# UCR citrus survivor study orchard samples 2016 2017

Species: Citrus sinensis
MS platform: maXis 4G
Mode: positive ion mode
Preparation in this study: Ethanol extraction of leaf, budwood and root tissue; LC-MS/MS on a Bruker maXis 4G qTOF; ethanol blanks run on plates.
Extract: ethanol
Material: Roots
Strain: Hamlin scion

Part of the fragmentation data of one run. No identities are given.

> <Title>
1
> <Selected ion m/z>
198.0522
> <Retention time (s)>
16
Product m/z	Relative intensity
82.015	84
106.991	100
110.005	256
128.020	589
129.022	100
145.048	88
145.965	92
146.028	429
147.030	77
150.967	96
151.030	195
154.134	203
155.137	100
158.001	84
163.056	69
164.035	134
169.040	42
171.006	92
172.036	42
174.024	96
186.049	142
189.007	130
191.038	100
198.054	999

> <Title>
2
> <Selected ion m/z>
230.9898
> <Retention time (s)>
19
Product m/z	Relative intensity
115.007	70
121.962	86
127.035	171
131.020	75
141.106	109
142.085	117
143.023	80
148.000	73
150.122	67
158.994	67
166.000	86
172.097	80
173.089	86
175.035	70
176.042	135
184.090	80
186.108	75
187.042	78
189.005	86
199.019	93
201.049	127
206.979	127
212.003	91
215.069	114
221.013	176
229.087	156
229.158	140
230.991	999

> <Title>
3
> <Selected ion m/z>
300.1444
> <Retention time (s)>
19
Product m/z	Relative intensity
85.025	29
91.056	22
101.058	29
121.044	54
121.064	999
122.068	88
129.100	20
132.000	23
138.091	157
145.049	22
148.103	20
195.087	20
210.016	24
221.016	39
226.027	22
229.068	23
239.979	20
261.008	31
263.063	22
279.019	31
282.132	21
300.144	420

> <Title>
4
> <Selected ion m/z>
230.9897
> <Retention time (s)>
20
Product m/z	Relative intensity
86.096	189
102.969	265
113.970	250
124.073	280
139.001	182
142.084	272
143.012	204
146.010	189
153.008	280
156.060	167
158.992	250
160.030	204
162.992	212
166.003	265
173.061	454
174.978	167
175.039	401
176.041	447
184.979	318
186.110	182
189.003	636
189.232	280
198.008	174
206.975	197
212.008	212
212.097	303
229.087	257
230.993	999

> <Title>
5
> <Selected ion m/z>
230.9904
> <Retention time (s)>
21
Product m/z	Relative intensity
113.057	369
143.004	476
153.018	461
160.052	584
168.975	384
169.050	430
169.990	430
170.014	430
171.074	384
174.099	384
175.040	523
176.039	799
177.002	492
183.967	323
185.056	369
187.007	676
187.069	415
187.110	845
189.005	615
194.995	354
196.996	369
202.097	369
207.006	645
211.004	569
212.006	999
213.049	399
221.012	476
229.089	938

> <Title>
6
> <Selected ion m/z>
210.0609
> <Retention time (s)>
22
Product m/z	Relative intensity
103.036	106
124.991	92
129.017	304
134.983	97
138.999	106
144.010	167
147.028	431
150.067	167
151.016	114
153.013	101
157.018	233
158.996	119
161.031	141
165.037	101
166.006	101
166.015	114
166.040	106
167.020	211
175.024	999
177.037	97
189.002	114
189.167	136
190.992	185
193.032	647
195.036	128
198.003	312
205.056	110
210.064	783

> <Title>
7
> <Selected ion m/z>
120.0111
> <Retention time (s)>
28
Product m/z	Relative intensity
78.984	60
91.053	86
93.070	131
96.994	71
113.962	75
117.071	101
120.009	999

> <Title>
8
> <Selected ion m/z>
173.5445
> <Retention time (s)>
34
Product m/z	Relative intensity
81.031	50
86.058	72
91.038	43
97.027	148
128.023	69
129.014	45
131.005	50
132.004	184
133.928	31
137.026	76
143.002	50
146.991	45
150.013	251
156.967	79
158.991	69
161.014	48
162.035	170
163.959	72
171.041	999

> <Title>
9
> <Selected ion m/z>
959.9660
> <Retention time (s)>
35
Product m/z	Relative intensity
198.967	162
238.948	79
279.896	121
289.091	109
339.949	90
373.066	87
434.917	83
453.942	98
454.935	124
465.060	98
538.949	90
565.891	75
565.962	98
598.394	102
648.784	94
723.130	87
772.739	151
789.985	253
796.871	79
804.753	87
810.127	102
825.986	83
922.005	942
923.026	121
926.033	79
940.981	117
957.977	207
959.963	999

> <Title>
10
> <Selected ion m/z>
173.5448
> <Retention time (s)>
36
Product m/z	Relative intensity
84.963	40
113.020	36
115.007	35
119.018	48
127.034	59
128.025	97
130.039	48
131.909	30
132.003	36
133.015	21
137.030	58
138.963	36
145.075	26
148.039	87
149.938	33
150.014	184
150.040	54
153.031	43
158.995	36
162.009	41
162.034	199
169.043	35
171.042	999

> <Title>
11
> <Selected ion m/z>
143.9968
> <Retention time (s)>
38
Product m/z	Relative intensity
83.021	219
84.958	999
98.062	304
104.968	333
114.961	247
120.020	514
121.964	333
122.021	419
124.972	228
125.988	314
139.021	181

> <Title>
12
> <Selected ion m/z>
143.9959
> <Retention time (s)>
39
Product m/z	Relative intensity
84.957	535
98.069	183
99.045	225
102.931	267
102.969	549
117.978	281
122.017	352
127.037	211
133.978	422
140.948	380
143.995	999

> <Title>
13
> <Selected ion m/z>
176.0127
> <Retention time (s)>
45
Product m/z	Relative intensity
102.972	253
106.994	283
116.978	388
132.036	268
138.911	343
138.999	283
150.109	328
156.961	999
157.102	268
158.004	745
158.958	388
160.114	328
166.042	388
172.959	388
176.013	999

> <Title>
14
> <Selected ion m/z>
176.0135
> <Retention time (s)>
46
Product m/z	Relative intensity
84.957	443
106.991	190
129.980	329
133.975	266
138.999	506
140.970	316
147.031	266
147.971	367
156.965	658
157.960	278
158.001	228
158.068	152
163.995	417
164.980	417
176.012	999

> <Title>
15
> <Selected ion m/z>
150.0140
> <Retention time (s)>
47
Product m/z	Relative intensity
105.032	78
106.047	83
107.051	101
120.977	87
122.015	92
126.033	138
127.014	359
132.002	318
133.928	83
135.984	110
140.101	166
146.029	230
148.044	147
150.012	999

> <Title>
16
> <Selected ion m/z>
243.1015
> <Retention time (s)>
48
Product m/z	Relative intensity
107.083	158
114.963	76
131.050	201
152.047	115
167.964	67
171.046	96
174.084	81
177.058	100
184.094	100
186.059	115
187.077	53
189.054	469
193.003	148
197.056	96
199.045	81
203.074	163
207.065	100
207.099	67
212.084	129
213.054	163
213.969	96
214.068	100
215.068	124
225.084	105
227.064	96
229.083	72
243.104	999

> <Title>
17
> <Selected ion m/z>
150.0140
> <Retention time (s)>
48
Product m/z	Relative intensity
84.958	85
105.038	89
126.994	77
127.015	252
132.007	97
134.094	85
134.941	126
135.064	110
135.101	154
145.036	89
150.014	999

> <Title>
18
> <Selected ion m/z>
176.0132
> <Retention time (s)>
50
Product m/z	Relative intensity
106.989	238
124.998	284
139.006	250
143.018	545
149.023	125
150.008	261
152.023	307
158.000	658
158.972	409
161.035	363
167.022	363
176.012	999

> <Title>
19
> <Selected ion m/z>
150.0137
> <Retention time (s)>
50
Product m/z	Relative intensity
84.950	571
84.956	799
100.013	856
105.033	514
118.955	514
132.007	742
134.958	371
136.997	542
150.016	999

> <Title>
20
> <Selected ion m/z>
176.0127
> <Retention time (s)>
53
Product m/z	Relative intensity
102.967	384
104.982	615
106.993	883
111.988	423
130.010	461
133.970	442
133.996	519
134.106	711
135.943	519
136.929	327
141.948	327
148.020	730
154.929	307
156.962	960
158.007	806
158.972	999
159.113	423

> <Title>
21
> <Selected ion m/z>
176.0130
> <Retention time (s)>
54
Product m/z	Relative intensity
106.994	870
129.009	451
133.994	451
134.895	419
134.930	290
134.997	548
146.955	467
147.054	483
147.993	338
148.024	306
152.923	322
156.968	435
157.997	999
158.969	306
167.034	274
170.971	209
176.010	354

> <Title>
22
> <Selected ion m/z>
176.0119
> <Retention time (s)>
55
Product m/z	Relative intensity
92.021	325
128.983	193
131.003	132
132.036	253
135.103	337
148.113	253
149.041	241
151.936	241
151.962	289
152.994	421
156.964	999
157.098	229
159.002	325
161.970	301
169.977	277
176.011	193

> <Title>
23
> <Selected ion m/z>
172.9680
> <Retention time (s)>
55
Product m/z	Relative intensity
84.961	831
102.971	558
109.101	347
120.977	158
125.985	463
128.927	389
130.035	379
132.002	284
143.997	999
149.935	252
150.012	442
153.061	221
153.950	400
161.918	168
162.008	473

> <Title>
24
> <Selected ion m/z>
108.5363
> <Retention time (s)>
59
Product m/z	Relative intensity
76.515	110
87.002	102
87.500	113
96.009	102
98.513	999

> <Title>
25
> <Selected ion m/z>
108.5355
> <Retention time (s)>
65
Product m/z	Relative intensity
77.996	78
89.508	102
98.490	107
98.511	999

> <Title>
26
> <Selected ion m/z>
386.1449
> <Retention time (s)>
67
Product m/z	Relative intensity
121.064	999
122.029	134
138.091	443
145.052	118
146.026	108
146.057	273
147.043	613
149.987	134
168.029	124
204.136	149
208.052	113
213.045	196
259.066	144
259.810	113
290.047	144
293.021	113
300.989	118
301.146	149
311.924	211
315.917	242
320.109	144
327.995	139
333.206	129
347.935	149
348.045	139
357.094	190
358.223	144
363.214	165

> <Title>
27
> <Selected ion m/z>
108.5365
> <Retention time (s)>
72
Product m/z	Relative intensity
78.000	272
87.002	999
96.009	479
99.014	330
106.046	289

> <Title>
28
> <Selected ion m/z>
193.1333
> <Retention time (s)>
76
Product m/z	Relative intensity
105.030	81
134.054	64
135.043	61
148.013	84
150.967	72
151.958	66
152.030	64
167.063	87
174.976	66
176.107	361
177.106	66
182.068	185
184.069	75
193.131	999

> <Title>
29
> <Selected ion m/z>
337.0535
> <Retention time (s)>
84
Product m/z	Relative intensity
119.050	27
139.075	27
147.044	338
148.047	22
161.047	25
187.023	35
188.969	22
215.010	28
219.018	24
219.203	28
221.068	21
232.097	40
245.070	25
252.962	28
254.050	23
258.117	23
267.042	24
277.089	48
278.101	26
289.791	22
291.131	23
312.975	22
314.930	23
315.928	31
319.108	23
322.088	30
335.077	37
337.053	999

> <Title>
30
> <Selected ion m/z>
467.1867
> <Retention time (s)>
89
Product m/z	Relative intensity
139.087	92
141.064	75
145.026	87
146.033	106
149.065	89
151.049	77
153.051	75
177.053	224
207.019	75
207.088	75
278.238	104
284.023	75
287.118	72
300.073	118
305.131	362
313.179	75
385.092	106
387.088	130
388.899	92
414.073	87
422.956	77
443.054	253
443.849	75
444.061	72
451.120	101
457.140	82
465.085	82
467.192	999

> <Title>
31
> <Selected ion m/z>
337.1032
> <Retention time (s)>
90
Product m/z	Relative intensity
91.051	60
119.049	89
135.057	34
145.101	32
147.044	999
148.046	102
152.065	42
157.030	32
178.153	30
190.857	76
197.095	30
203.156	37
215.083	30
232.029	43
235.023	36
239.051	30
249.018	36
256.085	36
286.899	34
291.260	47
294.142	32
302.975	46
309.043	62
313.877	30
315.889	33
316.960	34
321.056	32
337.102	759

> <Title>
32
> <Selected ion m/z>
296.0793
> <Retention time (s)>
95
Product m/z	Relative intensity
85.026	52
105.033	140
112.992	81
128.986	49
143.003	43
154.024	45
158.997	64
161.015	84
163.039	933
164.040	108
174.045	43
185.012	68
201.007	88
203.022	87
219.013	37
236.974	37
237.031	114
255.012	37
255.049	128
264.058	93
264.287	54
265.058	56
273.028	65
273.063	999
279.015	49
282.067	69
285.075	94
291.034	85

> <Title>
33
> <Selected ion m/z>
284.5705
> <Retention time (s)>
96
Product m/z	Relative intensity
81.070	104
105.065	93
109.026	80
113.978	90
119.047	86
124.992	107
133.958	93
163.038	999
176.992	145
179.067	118
182.996	118
189.005	90
197.081	93
201.014	138
206.035	93
219.009	149
219.064	135
221.032	90
227.036	83
231.067	97
239.020	93
246.048	128
255.046	135
260.924	86
264.057	104
272.059	93
273.060	923
274.058	207

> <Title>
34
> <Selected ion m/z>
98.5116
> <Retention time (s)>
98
Product m/z	Relative intensity
78.000	307
86.009	252
87.001	845
95.011	274
96.009	999
96.046	132

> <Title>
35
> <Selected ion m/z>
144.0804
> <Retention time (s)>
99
Product m/z	Relative intensity
84.959	219
98.971	57
102.970	71
115.002	71
116.061	88
118.069	71
120.021	61
121.966	196
122.021	145
125.985	54
132.975	51
144.078	999

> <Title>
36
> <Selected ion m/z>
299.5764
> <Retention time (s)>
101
Product m/z	Relative intensity
85.028	105
86.030	40
144.959	59
158.973	41
173.988	42
175.036	42
178.025	41
179.030	46
189.009	43
193.050	719
195.053	70
215.040	62
228.043	37
235.007	61
237.021	72
251.991	48
268.979	42
270.054	100
272.052	36
276.281	42
278.976	43
279.061	999
279.239	53
280.062	99
282.978	49
288.068	182
291.011	64
297.074	122

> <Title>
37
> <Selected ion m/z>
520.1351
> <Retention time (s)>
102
Product m/z	Relative intensity
85.027	42
129.055	51
133.028	23
147.068	25
177.056	46
178.020	26
193.049	999
194.053	134
203.022	25
209.047	29
215.031	115
251.995	36
270.003	23
273.026	28
279.062	51
309.031	49
327.040	25
331.100	201
332.112	23
335.044	31
355.102	354
356.102	36
377.097	25
395.068	26
411.057	29
461.175	33
502.165	27
520.134	758

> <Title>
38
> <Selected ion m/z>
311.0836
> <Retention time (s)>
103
Product m/z	Relative intensity
95.990	63
129.055	84
134.995	55
147.118	92
152.989	63
167.013	55
179.022	63
189.090	59
193.048	161
195.048	76
200.033	63
215.047	166
217.072	53
237.027	106
247.996	53
255.038	94
255.063	55
261.062	67
264.015	57
267.013	94
270.062	133
279.063	999
287.028	57
288.069	304
293.040	84
297.077	96
303.011	59
309.088	65

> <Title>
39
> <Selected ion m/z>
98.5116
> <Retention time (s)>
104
Product m/z	Relative intensity
85.992	43
87.004	275
96.009	153
98.512	999

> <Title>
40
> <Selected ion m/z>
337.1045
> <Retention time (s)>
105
Product m/z	Relative intensity
111.045	82
140.032	66
146.063	92
157.047	61
174.111	82
175.040	148
176.070	999
177.052	115
177.075	112
181.066	61
189.065	92
197.011	84
201.005	87
205.142	82
207.064	133
234.045	64
256.093	66
265.054	82
266.047	74
272.955	66
285.042	79
292.123	59
294.071	69
303.076	71
312.916	97
324.121	64
335.101	69
337.107	731

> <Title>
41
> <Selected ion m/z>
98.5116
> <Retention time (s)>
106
Product m/z	Relative intensity
87.002	353
96.007	999
97.009	163

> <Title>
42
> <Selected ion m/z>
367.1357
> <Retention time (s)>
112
Product m/z	Relative intensity
119.051	146
127.002	316
143.017	99
159.000	194
160.093	99
163.075	99
177.056	284
178.081	122
181.053	95
187.109	107
201.097	115
206.083	201
206.125	118
207.065	340
208.932	138
215.091	107
234.970	178
242.055	103
263.122	577
269.117	122
280.044	118
281.127	99
292.095	95
305.133	134
346.920	103
365.076	142
365.134	257
367.136	999

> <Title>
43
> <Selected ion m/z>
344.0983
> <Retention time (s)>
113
Product m/z	Relative intensity
116.047	90
134.059	999
155.070	87
159.061	69
163.073	129
167.105	90
171.089	105
190.061	99
192.140	66
197.010	108
220.068	75
228.128	66
237.736	57
238.069	66
248.066	57
251.086	87
267.084	69
271.936	60
279.125	90
283.087	108
301.045	66
302.963	72
309.063	63
317.048	63
324.050	69
326.087	69
334.965	60
341.110	60

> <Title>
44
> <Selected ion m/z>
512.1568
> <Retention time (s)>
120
Product m/z	Relative intensity
141.086	27
173.061	21
175.044	49
183.088	28
187.041	30
192.010	24
203.145	29
208.059	22
209.081	23
214.054	28
215.970	25
216.101	22
229.086	999
229.972	27
230.089	113
285.100	21
292.921	24
333.063	24
371.149	28
391.136	113
473.118	31
483.189	24
488.133	22
509.113	33
509.159	40
510.166	28
510.231	26
512.158	54

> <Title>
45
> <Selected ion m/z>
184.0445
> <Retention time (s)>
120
Product m/z	Relative intensity
84.967	164
93.028	84
97.967	67
113.950	80
113.962	84
114.949	110
115.976	51
117.003	110
118.870	67
118.939	67
125.987	84
131.973	232
133.988	177
134.989	110
142.004	67
142.982	152
143.989	93
144.079	152
159.967	999
160.045	118
161.969	80
163.962	101
167.093	139
172.964	101
177.978	173
179.001	139
182.050	76
184.048	135

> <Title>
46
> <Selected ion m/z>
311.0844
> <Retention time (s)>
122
Product m/z	Relative intensity
84.958	41
117.034	38
123.114	33
124.990	52
131.001	51
134.995	46
148.050	38
161.013	85
164.043	38
165.063	35
171.030	35
189.009	35
193.049	999
194.054	92
197.016	36
203.017	74
206.011	38
209.004	38
221.040	47
237.023	64
252.058	51
258.007	44
279.064	56
288.070	384
291.037	72
298.021	61
309.028	42
309.164	59

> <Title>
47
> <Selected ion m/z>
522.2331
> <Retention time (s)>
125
Product m/z	Relative intensity
121.025	52
121.063	110
121.099	41
122.059	48
138.092	108
149.104	43
207.064	51
207.134	36
209.154	564
210.158	66
219.172	46
223.095	489
224.100	46
227.162	275
237.187	83
371.996	39
385.143	81
386.159	47
467.493	37
482.117	39
498.493	117
507.496	223
510.000	79
519.003	37
519.154	39
519.235	50
520.189	41
522.232	999

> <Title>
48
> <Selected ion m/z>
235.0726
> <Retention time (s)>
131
Product m/z	Relative intensity
98.974	55
99.983	60
121.028	999
122.031	113
135.004	94
143.005	161
154.133	77
159.030	60
161.011	166
168.953	58
179.023	128
203.022	176
203.936	60
205.020	67
208.938	55
211.076	58
216.094	55
216.934	108
219.061	58
221.038	106
222.046	799
223.021	58
223.057	63
223.087	58
224.097	118
230.100	79
231.050	465
235.070	67

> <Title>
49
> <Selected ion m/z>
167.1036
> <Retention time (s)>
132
Product m/z	Relative intensity
84.958	332
93.031	36
120.982	155
125.983	233
143.998	480
156.045	66
162.007	266
167.104	999

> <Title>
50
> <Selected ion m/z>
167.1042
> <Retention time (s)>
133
Product m/z	Relative intensity
84.958	405
102.966	158
120.963	130
124.084	169
125.082	106
125.986	531
126.971	74
128.017	77
143.018	74
143.996	598
152.028	102
155.046	127
162.010	67
165.092	67
167.103	999

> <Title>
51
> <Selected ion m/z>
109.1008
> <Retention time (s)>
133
Product m/z	Relative intensity
87.003	286
87.042	123
96.010	99
99.011	194
109.101	999
